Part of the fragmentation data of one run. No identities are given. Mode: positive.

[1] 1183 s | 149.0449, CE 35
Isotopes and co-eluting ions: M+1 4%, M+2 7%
133.0153 100
121.0751 5
131.0860 4

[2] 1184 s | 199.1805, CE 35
74.0427 100
158.0204 95
100.0345 31
181.1859 21
117.1542 11
153.0383 4
163.1329 3
126.9974 3
190.1042 3

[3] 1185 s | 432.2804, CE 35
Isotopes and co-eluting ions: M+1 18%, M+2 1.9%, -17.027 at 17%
415.1952 100
416.2324 16

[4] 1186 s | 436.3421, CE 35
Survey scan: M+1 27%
390.9406 100

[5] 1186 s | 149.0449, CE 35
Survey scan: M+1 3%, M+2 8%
132.9674 100
121.0770 6

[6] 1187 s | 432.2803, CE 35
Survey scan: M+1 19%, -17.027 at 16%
415.2533 100
416.2918 15

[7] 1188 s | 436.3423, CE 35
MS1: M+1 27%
391.0583 100
390.2489 9
417.9633 4
419.2331 3

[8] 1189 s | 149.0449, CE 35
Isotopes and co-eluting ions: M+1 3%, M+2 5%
133.0719 100
121.0926 5

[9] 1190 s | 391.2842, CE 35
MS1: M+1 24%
149.0265 100
278.8195 39
167.0022 22
260.7159 16
259.9319 9
349.8898 5
150.1274 3

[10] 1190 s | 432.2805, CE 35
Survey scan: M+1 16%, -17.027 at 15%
415.2126 100

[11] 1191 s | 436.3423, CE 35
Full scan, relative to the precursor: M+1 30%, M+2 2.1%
390.9214 100

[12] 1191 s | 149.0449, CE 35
133.1088 100
121.1027 8

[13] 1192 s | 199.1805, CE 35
157.9988 100
74.0330 72
100.0611 28
181.0574 22
117.1273 8
163.0167 5
126.8994 3
153.0831 3

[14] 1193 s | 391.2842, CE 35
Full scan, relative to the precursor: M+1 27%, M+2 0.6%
148.9689 100
278.9652 33
167.0074 19
150.0212 5

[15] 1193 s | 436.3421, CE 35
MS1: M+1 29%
391.1458 100
394.8686 4

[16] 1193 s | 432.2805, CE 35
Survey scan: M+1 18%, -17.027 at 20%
415.2278 100
390.9660 3

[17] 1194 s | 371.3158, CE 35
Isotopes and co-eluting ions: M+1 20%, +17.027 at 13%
258.9677 100
147.0001 69
240.8763 50
129.1008 41
353.0945 21
111.0789 15
355.1416 10
177.2135 8
330.0101 8
362.3198 7
133.1010 6
327.2463 6
353.9554 6
311.3116 5

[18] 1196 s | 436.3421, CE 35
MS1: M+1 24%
390.9576 100
394.9289 4
418.1349 3

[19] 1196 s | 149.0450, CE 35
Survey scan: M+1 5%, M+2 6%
133.0090 100
121.1070 7
131.0629 4

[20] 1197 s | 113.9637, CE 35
72.9596 100
101.8899 41
97.1306 18
86.0385 16
56.0774 11
79.0595 9
99.1093 9
54.9244 8
97.9377 6

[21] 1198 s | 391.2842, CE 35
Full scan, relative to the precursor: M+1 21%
149.0960 100
278.8871 35
166.9763 19
260.0878 12
260.7935 8
349.8492 3

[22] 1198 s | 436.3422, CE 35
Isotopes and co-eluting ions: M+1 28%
390.9366 100

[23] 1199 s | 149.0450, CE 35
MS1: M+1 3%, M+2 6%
132.9939 100
121.0587 8

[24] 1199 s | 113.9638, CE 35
72.9713 100
96.0488 55
79.0875 39
85.9436 17
70.0247 12
68.9916 8
100.0806 8
107.0781 7
87.0575 4
98.9713 4

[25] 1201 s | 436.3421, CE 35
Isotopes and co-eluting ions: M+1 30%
391.0112 100
390.3134 11

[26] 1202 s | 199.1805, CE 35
158.0433 100
99.9866 25
181.1582 19
184.0723 3

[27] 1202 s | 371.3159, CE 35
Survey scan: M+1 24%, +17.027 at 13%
258.9918 100
146.9217 51
129.1040 50
240.7344 26
329.7747 21
353.0566 20
355.1328 16
111.0125 11
355.8150 5
326.8100 4
325.1944 4
133.0760 4
347.1853 4
312.1625 3

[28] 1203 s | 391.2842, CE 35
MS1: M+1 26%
149.0048 100
278.9731 36
166.9446 23
349.9049 6
150.0781 5

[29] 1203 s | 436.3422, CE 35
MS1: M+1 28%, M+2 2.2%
390.9857 100
390.3242 13

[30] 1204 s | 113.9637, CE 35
72.9655 100
97.0633 35
105.1371 22
98.0889 14
86.8626 14
72.0934 13
79.0560 13
98.9204 11
54.9803 10
110.8728 5

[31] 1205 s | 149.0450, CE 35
133.0213 100
121.1104 7
131.1603 3

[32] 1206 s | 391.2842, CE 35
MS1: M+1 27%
149.0276 100
278.9775 40
167.1011 25
279.9728 4
349.9638 4
150.1333 4

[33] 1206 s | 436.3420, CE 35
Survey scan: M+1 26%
391.0807 100
390.4129 23
278.8947 4
337.9569 3
149.1263 3

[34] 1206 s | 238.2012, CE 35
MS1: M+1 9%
193.0736 100
197.0629 16
220.1504 14
222.9920 14
222.0117 10
196.0632 6
220.9486 5
210.0695 3

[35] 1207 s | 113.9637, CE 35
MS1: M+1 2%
96.0416 100
101.9302 74
86.1198 42
79.1129 27
97.0347 16
99.0966 14
83.0570 5

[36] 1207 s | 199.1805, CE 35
158.0328 100
74.0996 75
100.1260 25
181.0808 20
153.1178 6
126.9708 5
184.0809 4
163.1227 3

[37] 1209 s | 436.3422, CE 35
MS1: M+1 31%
391.0930 100
390.4187 11

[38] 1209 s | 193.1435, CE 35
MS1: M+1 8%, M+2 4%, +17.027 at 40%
117.0060 100
175.1302 87
152.0501 69
178.0389 40
151.1052 20
59.0212 20
165.1666 17
176.9414 16
149.0899 15
115.1243 15
147.0355 12
135.1597 11
182.1102 8
113.1218 7

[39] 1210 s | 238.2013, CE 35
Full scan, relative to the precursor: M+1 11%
193.1422 100
220.1686 14
197.0410 13
222.0894 13
222.9414 10
156.1299 7
175.1088 6
196.0660 6
221.2825 6
168.1327 3

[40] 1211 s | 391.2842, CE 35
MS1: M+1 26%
149.0581 100
278.9414 39
167.1357 19
259.7071 4
150.1342 4
280.0468 3

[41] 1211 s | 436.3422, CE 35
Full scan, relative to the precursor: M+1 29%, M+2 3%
390.9716 100

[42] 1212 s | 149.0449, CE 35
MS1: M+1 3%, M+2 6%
133.0927 100
121.1324 6

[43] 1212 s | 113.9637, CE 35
95.9916 100
97.1319 93
99.0788 38
70.9605 14
98.0428 14
85.0196 12
56.0136 8
74.0741 6
68.9588 5

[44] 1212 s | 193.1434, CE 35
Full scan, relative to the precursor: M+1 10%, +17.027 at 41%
117.0295 100
175.0255 63
151.9708 62
178.0245 26
59.0456 19
165.0908 14
147.0538 12
177.0743 11
134.9353 10
151.1429 10
115.0228 10
149.1315 8
133.0546 7
123.1278 4

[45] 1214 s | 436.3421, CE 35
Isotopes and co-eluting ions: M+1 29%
390.9351 100
394.7749 3

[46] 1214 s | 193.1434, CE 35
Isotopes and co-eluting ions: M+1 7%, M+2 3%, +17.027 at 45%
117.0174 100
174.9478 56
152.0358 51
58.9447 24
150.9989 16
177.9173 15
149.0745 12
135.1687 11
177.0419 8
147.0984 7
165.0342 7
101.1155 6
176.0092 4
172.1000 4

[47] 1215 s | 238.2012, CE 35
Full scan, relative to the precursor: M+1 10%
193.0108 100
222.0336 11
220.1076 10
197.0328 9
223.0795 9
156.1281 4

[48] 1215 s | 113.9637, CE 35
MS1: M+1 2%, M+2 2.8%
72.9631 100
102.0620 47
97.0641 20
70.0984 15
78.9588 10
104.9746 7
86.0031 6
98.9095 5
68.0763 4

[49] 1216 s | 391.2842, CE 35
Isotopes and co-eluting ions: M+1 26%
149.0497 100
278.9016 34
166.9258 19
260.1532 12
260.7953 9
279.9620 4
150.0995 4
373.1439 3

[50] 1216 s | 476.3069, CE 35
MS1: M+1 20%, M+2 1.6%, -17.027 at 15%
459.2230 100

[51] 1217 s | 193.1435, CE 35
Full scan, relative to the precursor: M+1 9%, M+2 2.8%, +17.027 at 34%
116.9245 100
152.0493 57
175.0780 50
59.0257 20
178.0535 16
177.1176 11
135.1099 10
165.2093 10
149.0602 10
146.9935 8
176.2258 7
171.8552 5
133.1382 4
101.1204 4

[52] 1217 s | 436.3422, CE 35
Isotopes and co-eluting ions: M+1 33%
391.0760 100
390.4396 14
394.8912 4

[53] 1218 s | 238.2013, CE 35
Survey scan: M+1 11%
193.0697 100
197.0594 11
220.0730 8
222.0145 7
223.0325 7
221.0510 3
195.9308 3

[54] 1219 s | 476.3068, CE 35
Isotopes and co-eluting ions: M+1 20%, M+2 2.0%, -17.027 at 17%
459.1693 100
460.1455 19

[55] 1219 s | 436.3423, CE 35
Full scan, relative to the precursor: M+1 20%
391.0796 100
390.1994 7

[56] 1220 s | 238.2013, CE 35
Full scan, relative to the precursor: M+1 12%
193.0918 100
197.0633 9
220.0941 8
222.1507 6
222.9282 3

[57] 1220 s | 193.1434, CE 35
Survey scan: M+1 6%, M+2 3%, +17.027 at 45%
117.0258 100
174.9782 63
151.9571 48
59.0662 29
177.9682 10
149.0088 10
146.9932 8
177.0828 7
165.0819 7
151.1075 6
135.0832 6
115.1175 5
160.9714 4
175.9566 3

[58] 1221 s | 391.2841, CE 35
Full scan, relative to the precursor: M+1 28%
149.0358 100
278.9247 34
167.0089 21
150.0984 5
349.8847 3
372.9604 3

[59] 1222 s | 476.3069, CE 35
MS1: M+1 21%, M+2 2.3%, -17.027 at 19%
459.1724 100

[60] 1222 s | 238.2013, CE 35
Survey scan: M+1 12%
193.1510 100
221.9912 6
197.0999 6
220.2012 6
223.0926 4

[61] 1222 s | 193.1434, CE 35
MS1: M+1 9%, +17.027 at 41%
117.0801 100
175.0215 54
152.0769 50
59.0107 25
178.0438 17
177.0088 8
165.1595 8
135.0873 6
151.0097 6
149.1242 6

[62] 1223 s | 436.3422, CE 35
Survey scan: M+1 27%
391.1210 100
390.4614 23

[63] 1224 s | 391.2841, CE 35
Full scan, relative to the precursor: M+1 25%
149.0920 100
278.9110 36
167.0612 22
280.0814 4
150.1423 3
349.8759 3

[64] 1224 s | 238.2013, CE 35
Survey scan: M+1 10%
193.0747 100
197.0082 8
220.1807 5
222.1407 5

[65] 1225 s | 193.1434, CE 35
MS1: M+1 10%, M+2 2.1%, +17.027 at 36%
116.9712 100
174.9574 47
151.9351 39
59.0595 24
135.0346 11
177.9095 10
115.0497 9
147.0005 7
151.0085 6
164.9292 5
149.0197 5
177.0130 5
161.0507 3
133.1406 3

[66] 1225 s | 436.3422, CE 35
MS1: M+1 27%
390.9721 100
149.0458 3

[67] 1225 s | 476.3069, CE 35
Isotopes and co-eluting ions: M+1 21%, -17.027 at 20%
459.2697 100
457.9232 5

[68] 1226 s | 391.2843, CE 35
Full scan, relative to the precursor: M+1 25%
149.0111 100
278.9007 34
167.0142 20
260.2321 11
260.8508 6
150.1046 5
349.8377 4

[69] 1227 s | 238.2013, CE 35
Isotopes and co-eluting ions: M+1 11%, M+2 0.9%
193.0975 100
197.0509 9
222.0617 9
220.1167 7
174.9967 5
221.1534 4
222.9959 4

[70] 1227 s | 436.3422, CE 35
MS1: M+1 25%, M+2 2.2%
391.0393 100
390.2927 17

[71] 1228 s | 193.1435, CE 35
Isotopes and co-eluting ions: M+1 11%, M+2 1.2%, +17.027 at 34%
117.0348 100
151.9252 50
174.9655 45
59.0583 30
178.0638 17
177.0539 9
147.1604 9
165.0836 6
150.9836 6
149.1444 6
133.1143 5
107.1009 3

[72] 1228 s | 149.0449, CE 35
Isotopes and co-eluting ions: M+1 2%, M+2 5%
132.9937 100
121.0542 7
131.0675 5

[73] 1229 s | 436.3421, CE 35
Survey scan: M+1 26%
390.9742 100

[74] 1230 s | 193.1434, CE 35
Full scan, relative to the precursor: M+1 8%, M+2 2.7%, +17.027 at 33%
117.0087 100
152.0715 70
175.0921 57
177.9931 19
148.9811 16
147.0594 10
135.0935 9
150.9778 7
115.0598 7
172.2194 6
165.0706 6
176.9952 4
176.0952 4
161.1636 3

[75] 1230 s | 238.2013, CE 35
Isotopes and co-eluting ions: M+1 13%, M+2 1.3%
193.0182 100
223.0866 16
220.1864 15
196.7725 14
221.9779 9
214.9972 6
217.7806 5
221.2411 4

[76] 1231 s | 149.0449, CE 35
133.0799 100
121.1070 6

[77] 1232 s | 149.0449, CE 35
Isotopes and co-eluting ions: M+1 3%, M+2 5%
133.0369 100
121.1440 5
131.0874 3

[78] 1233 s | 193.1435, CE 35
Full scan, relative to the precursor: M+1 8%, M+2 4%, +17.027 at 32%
116.9148 100
152.0361 81
178.0058 55
175.1229 54
177.0335 28
149.1367 25
151.1545 24
59.0586 23
147.0491 17
135.0651 13
165.1509 13
109.0840 7
160.8879 6
184.0361 5

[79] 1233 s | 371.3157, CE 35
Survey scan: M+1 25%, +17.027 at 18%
259.2272 100
146.9917 97
129.0625 74
240.9019 43
353.1495 19
334.8841 18
355.1127 18
111.0632 15
329.9074 12
325.1443 12
240.1991 12
133.1600 8
265.3298 7
312.1002 5

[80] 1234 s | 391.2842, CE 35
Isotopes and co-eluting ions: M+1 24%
149.1224 100
278.9555 47
167.0017 21
259.9976 5
150.0303 4

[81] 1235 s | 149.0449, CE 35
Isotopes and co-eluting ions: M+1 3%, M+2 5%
133.0073 100
131.1480 4

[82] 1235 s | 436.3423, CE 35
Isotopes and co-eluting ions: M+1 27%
390.9553 100

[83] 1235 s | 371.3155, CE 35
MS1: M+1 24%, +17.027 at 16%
259.0782 100
129.0707 54
147.0127 44
352.9711 28
240.8670 20
355.1209 13
111.1214 11
353.7133 4
133.0631 3
330.2169 3
324.9557 3

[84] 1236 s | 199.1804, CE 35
157.9867 100
181.1083 29
117.0936 8
163.1094 8
153.0055 4
139.0950 3

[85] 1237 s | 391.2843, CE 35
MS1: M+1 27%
149.0519 100
278.9557 38
167.0608 21
278.3347 4
349.8599 3
279.8739 3
345.0117 3

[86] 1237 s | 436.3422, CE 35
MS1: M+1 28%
390.9315 100

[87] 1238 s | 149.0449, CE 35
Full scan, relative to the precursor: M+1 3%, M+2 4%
133.0399 100
121.0412 5

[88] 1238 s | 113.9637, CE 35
73.0449 100
105.1372 32
86.0201 31
96.1030 28
72.0234 24
79.0921 16
85.0282 10
56.0852 8
97.1298 7
86.9653 3

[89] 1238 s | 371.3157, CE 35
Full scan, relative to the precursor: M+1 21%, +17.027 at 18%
258.9852 100
147.0408 64
129.0670 49
241.0212 30
353.0620 18
111.0889 12
329.9446 11
355.1330 9
240.1971 9
244.9940 5
325.1448 5
243.1726 5
354.0588 4
283.1582 4

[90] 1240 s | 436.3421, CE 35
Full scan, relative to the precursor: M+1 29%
390.9969 100
394.8138 4
419.3660 3

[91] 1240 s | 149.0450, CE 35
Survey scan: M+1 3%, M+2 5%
133.0616 100
121.1101 7
131.0410 4

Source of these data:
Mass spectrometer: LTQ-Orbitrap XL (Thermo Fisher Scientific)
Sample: blank or medium control
Project: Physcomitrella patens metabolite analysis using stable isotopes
